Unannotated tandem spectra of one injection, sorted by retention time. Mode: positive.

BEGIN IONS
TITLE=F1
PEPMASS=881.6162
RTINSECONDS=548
881.617 100
879.514 3
227.126 4
END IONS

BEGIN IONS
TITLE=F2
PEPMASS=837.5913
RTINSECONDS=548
837.589 100
835.530 8
834.564 5
545.339 3
227.125 3
END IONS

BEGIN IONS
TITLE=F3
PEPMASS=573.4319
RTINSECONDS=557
573.433 100
571.431 7
275.162 4
128.954 3
END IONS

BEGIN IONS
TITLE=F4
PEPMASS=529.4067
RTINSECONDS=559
529.407 100
527.391 7
235.129 5
233.112 4
193.084 5
175.148 10
END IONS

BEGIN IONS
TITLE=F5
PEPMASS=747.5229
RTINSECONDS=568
747.522 100
745.508 10
745.463 7
466.300 4
223.092 4
218.920 4
197.079 4
184.072 43
END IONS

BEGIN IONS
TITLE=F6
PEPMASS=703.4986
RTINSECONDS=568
703.497 100
701.498 8
701.404 3
700.977 3
401.225 5
313.274 8
184.075 16
END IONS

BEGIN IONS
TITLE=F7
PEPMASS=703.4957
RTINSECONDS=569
703.496 100
701.505 11
701.395 3
700.482 4
699.992 5
403.241 3
401.223 6
387.251 10
313.274 5
184.072 14
169.046 3
END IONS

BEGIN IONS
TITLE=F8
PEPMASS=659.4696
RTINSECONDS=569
659.469 100
657.465 6
388.251 5
387.247 9
213.113 3
123.114 3
END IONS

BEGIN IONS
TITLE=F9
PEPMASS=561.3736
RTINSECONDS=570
561.374 100
559.517 11
559.393 16
559.353 10
388.256 8
387.248 25
327.336 13
311.322 6
310.310 71
309.330 11
299.306 15
282.278 85
281.293 9
263.159 9
249.109 9
197.078 8
184.889 9
181.082 7
END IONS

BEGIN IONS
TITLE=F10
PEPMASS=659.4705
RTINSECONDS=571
659.469 100
657.469 3
657.415 3
387.245 4
END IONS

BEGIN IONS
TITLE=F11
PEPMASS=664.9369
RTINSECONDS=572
664.938 100
662.470 25
661.466 37
439.214 6
312.294 11
311.294 39
310.281 6
309.284 6
283.263 28
211.093 11
135.119 8
123.082 6
END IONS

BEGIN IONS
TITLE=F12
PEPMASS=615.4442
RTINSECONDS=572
615.443 100
613.419 11
557.437 4
457.320 4
427.352 5
426.341 5
425.346 8
387.250 7
349.201 3
317.171 7
283.260 4
166.094 3
161.096 4
137.060 6
END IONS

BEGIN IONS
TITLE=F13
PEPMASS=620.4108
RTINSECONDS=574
620.410 22
559.019 4
558.016 29
541.007 10
540.007 100
477.990 33
475.993 17
457.985 7
455.988 17
415.971 12
413.976 13
393.971 20
353.952 4
351.960 7
333.951 4
331.953 7
289.942 7
END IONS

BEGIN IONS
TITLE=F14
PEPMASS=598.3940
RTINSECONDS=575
598.397 100
596.582 2
595.416 5
313.273 3
311.294 3
295.151 3
251.122 2
235.129 3
200.951 3
184.889 2
177.089 2
END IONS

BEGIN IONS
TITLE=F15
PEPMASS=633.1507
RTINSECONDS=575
633.149 100
631.506 2
631.461 3
631.419 3
599.405 3
373.100 2
358.069 2
357.065 4
356.069 2
355.071 3
301.058 2
299.061 3
287.006 2
285.005 2
282.056 2
225.060 3
223.063 4
123.041 1
END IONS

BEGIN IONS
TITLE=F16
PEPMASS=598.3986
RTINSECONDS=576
598.398 100
596.271 4
595.421 5
312.327 5
221.082 5
140.064 5
END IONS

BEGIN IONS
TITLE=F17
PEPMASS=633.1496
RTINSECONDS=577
633.150 100
631.514 2
631.421 6
427.360 2
361.028 2
357.070 2
355.068 5
351.179 2
301.055 2
300.062 2
299.063 3
287.007 3
285.010 2
283.262 3
225.044 3
224.061 3
223.064 4
137.055 2
END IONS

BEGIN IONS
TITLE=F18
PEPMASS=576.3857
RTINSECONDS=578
576.383 100
574.380 9
573.375 6
346.790 3
293.137 3
233.079 3
197.083 3
137.060 2
END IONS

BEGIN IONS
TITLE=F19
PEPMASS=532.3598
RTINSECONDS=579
532.358 100
529.414 11
511.392 8
341.305 20
271.112 5
245.139 17
242.850 5
227.125 16
171.101 12
153.091 6
125.094 13
123.044 7
80.951 7
END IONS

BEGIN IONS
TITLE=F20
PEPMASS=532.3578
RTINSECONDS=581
532.361 100
530.434 6
530.287 5
529.426 7
529.368 7
282.276 8
279.153 6
277.145 5
242.844 7
227.124 15
184.886 18
171.104 6
125.094 9
123.041 5
END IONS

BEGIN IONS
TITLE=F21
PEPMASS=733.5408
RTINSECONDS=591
733.547 100
731.469 34
730.541 10
730.459 6
475.217 6
339.284 9
314.276 7
313.273 27
284.811 5
249.105 7
239.237 5
195.001 7
184.074 8
173.023 5
163.073 5
END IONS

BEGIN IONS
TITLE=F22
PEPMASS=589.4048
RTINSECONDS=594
589.408 91
587.547 100
587.412 8
377.314 5
334.163 6
333.166 12
284.815 7
184.889 7
123.044 11
END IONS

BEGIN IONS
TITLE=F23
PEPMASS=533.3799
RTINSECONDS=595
533.382 100
531.370 12
282.276 9
249.109 3
184.890 7
158.967 3
END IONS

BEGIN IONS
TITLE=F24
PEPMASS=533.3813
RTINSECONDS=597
533.381 100
531.379 8
299.300 2
282.279 4
249.106 1
242.851 1
211.091 1
195.095 1
184.887 2
123.042 2
END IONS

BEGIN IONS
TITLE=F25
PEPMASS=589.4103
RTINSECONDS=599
589.407 100
587.549 79
587.433 13
587.400 13
533.378 9
333.168 12
243.846 5
223.095 7
184.887 10
111.082 5
END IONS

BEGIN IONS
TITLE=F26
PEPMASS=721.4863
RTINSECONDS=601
721.487 100
719.488 13
718.513 6
706.721 3
534.384 4
533.380 18
511.413 3
438.228 3
437.214 12
416.283 2
415.280 5
284.810 2
242.850 2
193.084 3
184.074 6
171.100 4
123.043 2
END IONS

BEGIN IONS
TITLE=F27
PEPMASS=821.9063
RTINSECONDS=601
821.904 100
819.529 5
802.540 4
415.277 10
231.195 4
211.094 4
185.137 4
184.073 4
173.156 5
END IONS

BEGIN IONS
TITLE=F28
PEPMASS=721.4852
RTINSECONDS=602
721.484 100
719.605 3
719.474 12
718.482 7
702.718 3
663.474 4
534.395 7
533.388 10
437.214 11
435.235 3
415.278 6
313.271 3
284.811 4
227.125 4
211.096 9
184.072 5
END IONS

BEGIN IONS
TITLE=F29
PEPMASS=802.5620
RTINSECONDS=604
802.558 100
800.513 6
799.545 7
727.513 4
661.457 5
284.818 7
184.893 4
184.073 23
175.132 6
120.965 4
97.103 4
END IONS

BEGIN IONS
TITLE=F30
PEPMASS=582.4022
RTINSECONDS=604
582.402 100
580.588 6
580.425 12
579.663 14
579.421 11
558.014 5
353.187 4
310.309 4
211.093 13
184.888 9
123.041 7
END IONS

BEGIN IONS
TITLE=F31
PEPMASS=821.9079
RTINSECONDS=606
821.905 100
819.570 5
819.424 3
802.554 2
707.160 3
223.094 2
197.085 3
184.074 2
117.090 3
115.107 3
END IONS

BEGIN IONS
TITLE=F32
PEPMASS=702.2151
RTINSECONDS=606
431.086 15
430.089 16
429.089 28
373.090 14
371.102 31
359.026 36
356.072 35
355.069 100
341.020 18
299.063 45
286.010 16
285.009 29
281.049 31
267.000 20
225.040 20
223.062 40
184.072 15
149.044 19
END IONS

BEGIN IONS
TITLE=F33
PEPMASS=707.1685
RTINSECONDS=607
707.169 100
705.502 4
704.450 2
431.085 2
373.098 1
360.039 1
357.071 3
356.073 2
355.071 2
313.275 7
299.060 2
292.297 3
282.051 2
281.049 2
264.267 2
223.065 2
184.889 1
184.072 2
END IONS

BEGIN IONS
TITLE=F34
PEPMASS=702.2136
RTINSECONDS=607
699.479 12
445.115 13
429.089 22
371.099 24
359.032 55
357.067 19
356.069 47
355.070 100
342.012 18
341.017 17
299.061 59
287.004 16
285.009 30
281.055 14
266.999 27
225.045 17
223.063 36
184.072 14
END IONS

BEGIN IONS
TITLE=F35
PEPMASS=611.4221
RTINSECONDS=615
611.423 100
609.459 6
609.326 8
608.467 5
411.363 4
311.294 10
284.261 4
283.261 21
283.116 4
255.234 7
209.078 5
184.889 6
123.041 5
END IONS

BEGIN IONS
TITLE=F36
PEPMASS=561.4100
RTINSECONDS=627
561.412 100
559.527 14
559.414 16
311.312 4
310.314 14
284.816 4
282.284 12
242.847 4
107.967 5
END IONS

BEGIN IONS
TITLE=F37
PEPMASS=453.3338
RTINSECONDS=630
453.337 17
451.222 9
408.416 8
271.321 5
221.116 6
188.040 11
187.035 100
184.888 7
184.132 6
166.123 10
138.126 11
END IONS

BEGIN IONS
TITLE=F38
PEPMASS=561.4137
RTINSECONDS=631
561.412 100
559.516 18
559.468 7
559.422 8
559.380 14
558.489 3
310.312 9
282.280 6
251.124 4
209.077 4
184.890 3
181.082 4
123.118 3
107.965 4
END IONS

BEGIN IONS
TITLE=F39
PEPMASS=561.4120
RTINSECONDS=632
561.411 100
559.511 26
559.416 16
327.340 8
310.309 34
282.281 17
281.291 8
265.139 5
235.123 9
181.085 8
179.069 6
107.966 10
95.087 5
END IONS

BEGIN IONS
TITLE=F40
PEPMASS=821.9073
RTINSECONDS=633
821.906 100
819.564 3
818.548 1
802.561 2
342.763 2
231.196 2
214.155 2
206.897 1
173.154 3
123.040 1
END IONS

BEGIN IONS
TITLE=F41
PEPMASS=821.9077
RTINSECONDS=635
821.907 100
819.568 3
818.580 2
802.567 2
802.222 2
371.099 1
355.067 3
330.236 1
237.111 1
184.886 1
173.156 2
80.948 1
END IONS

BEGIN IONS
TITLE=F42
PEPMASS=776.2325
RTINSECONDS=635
773.550 12
488.283 11
429.088 27
415.037 11
371.102 30
359.027 37
357.069 25
356.072 34
355.069 100
341.018 15
300.060 13
299.062 43
285.010 28
281.050 23
225.040 11
224.060 14
223.064 28
149.048 12
END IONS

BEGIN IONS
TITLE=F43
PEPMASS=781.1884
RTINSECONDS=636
781.189 100
779.503 4
777.539 3
445.116 3
371.101 3
360.025 3
359.031 3
358.069 4
357.068 10
356.070 3
355.070 8
343.023 3
300.061 5
299.061 8
285.009 4
281.050 3
224.061 4
175.130 3
END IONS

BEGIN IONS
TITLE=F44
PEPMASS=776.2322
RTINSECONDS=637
773.079 23
772.570 22
429.087 44
415.045 20
373.099 29
372.099 21
371.101 45
359.026 52
357.065 23
356.070 72
355.070 100
300.062 25
299.061 57
297.084 24
285.011 42
281.051 27
266.997 22
223.063 31
END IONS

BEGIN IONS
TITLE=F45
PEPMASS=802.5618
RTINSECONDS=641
802.558 100
799.535 3
799.484 3
371.244 4
214.153 3
193.082 4
190.899 4
175.131 12
173.149 6
123.040 6
117.090 4
93.032 3
END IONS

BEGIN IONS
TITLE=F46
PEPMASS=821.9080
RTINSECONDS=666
821.906 100
819.545 1
819.452 1
819.312 1
818.734 1
408.286 1
357.145 1
272.195 1
233.181 1
231.195 1
214.155 1
173.154 3
123.041 1
117.092 1
115.112 2
END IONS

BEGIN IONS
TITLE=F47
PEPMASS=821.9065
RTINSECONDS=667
821.906 100
819.538 1
818.572 1
802.222 1
214.156 1
173.155 1
115.112 3
81.033 1
END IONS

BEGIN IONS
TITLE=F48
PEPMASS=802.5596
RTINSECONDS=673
802.558 100
800.879 3
800.657 3
800.481 3
399.197 2
268.116 2
233.178 3
191.068 3
181.083 3
173.152 6
END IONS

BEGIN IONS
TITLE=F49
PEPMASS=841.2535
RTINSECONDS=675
841.256 100
822.912 9
822.225 8
821.909 10
821.567 8
243.177 5
181.079 4
END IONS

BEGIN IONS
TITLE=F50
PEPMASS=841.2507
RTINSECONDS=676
841.254 100
839.423 6
822.589 8
822.235 13
821.909 14
821.572 14
END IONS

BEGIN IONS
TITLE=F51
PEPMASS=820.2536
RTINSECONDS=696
817.653 64
817.526 56
817.194 92
816.610 87
802.886 60
214.157 100
173.151 91
END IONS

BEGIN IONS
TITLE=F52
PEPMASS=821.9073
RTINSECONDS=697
821.907 100
819.531 2
819.295 1
818.534 1
802.896 1
802.560 1
802.229 1
214.153 1
209.078 1
173.153 2
123.044 1
END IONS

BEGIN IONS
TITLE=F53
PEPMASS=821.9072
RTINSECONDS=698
821.906 100
820.055 1
819.824 1
819.546 2
819.302 2
802.236 1
483.252 1
403.197 1
214.154 1
173.151 2
123.042 1
END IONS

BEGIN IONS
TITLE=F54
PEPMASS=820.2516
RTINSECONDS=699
818.344 49
817.235 55
816.662 48
816.556 49
795.539 53
783.036 48
311.142 53
214.155 48
175.131 49
173.155 100
123.041 68
END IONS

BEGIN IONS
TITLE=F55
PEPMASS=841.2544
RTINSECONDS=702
841.256 100
839.582 1
837.597 2
822.914 2
822.591 3
822.233 3
821.902 9
821.574 10
173.155 2
END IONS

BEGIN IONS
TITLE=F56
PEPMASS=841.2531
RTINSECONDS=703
841.253 100
822.906 3
822.570 5
822.241 4
821.907 7
821.566 10
359.166 2
216.923 1
214.155 3
173.154 3
115.112 3
82.945 2
END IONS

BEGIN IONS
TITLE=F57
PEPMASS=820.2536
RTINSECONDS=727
818.610 87
817.523 71
779.534 71
115.114 100
END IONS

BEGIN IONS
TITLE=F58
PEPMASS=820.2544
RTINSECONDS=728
817.196 53
816.871 38
802.227 56
685.430 38
369.184 47
173.152 100
115.109 61
END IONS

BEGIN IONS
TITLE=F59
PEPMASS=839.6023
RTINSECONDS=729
837.197 35
822.579 58
822.237 100
821.906 79
821.579 80
757.523 31
173.152 39
END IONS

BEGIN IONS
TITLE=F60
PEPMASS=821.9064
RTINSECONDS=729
821.906 100
819.551 1
819.306 1
463.152 1
301.217 1
243.175 1
233.179 1
231.194 1
173.152 1
115.109 1
64.979 1
END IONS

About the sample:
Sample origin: Homo sapiens
MS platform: maXis
Study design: Human fecal samples analysed by untargeted LC-MS metabolomics.
Preparation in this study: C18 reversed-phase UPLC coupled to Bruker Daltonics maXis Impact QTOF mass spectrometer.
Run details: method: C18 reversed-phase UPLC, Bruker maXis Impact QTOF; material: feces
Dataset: ONR - Human- QTOF
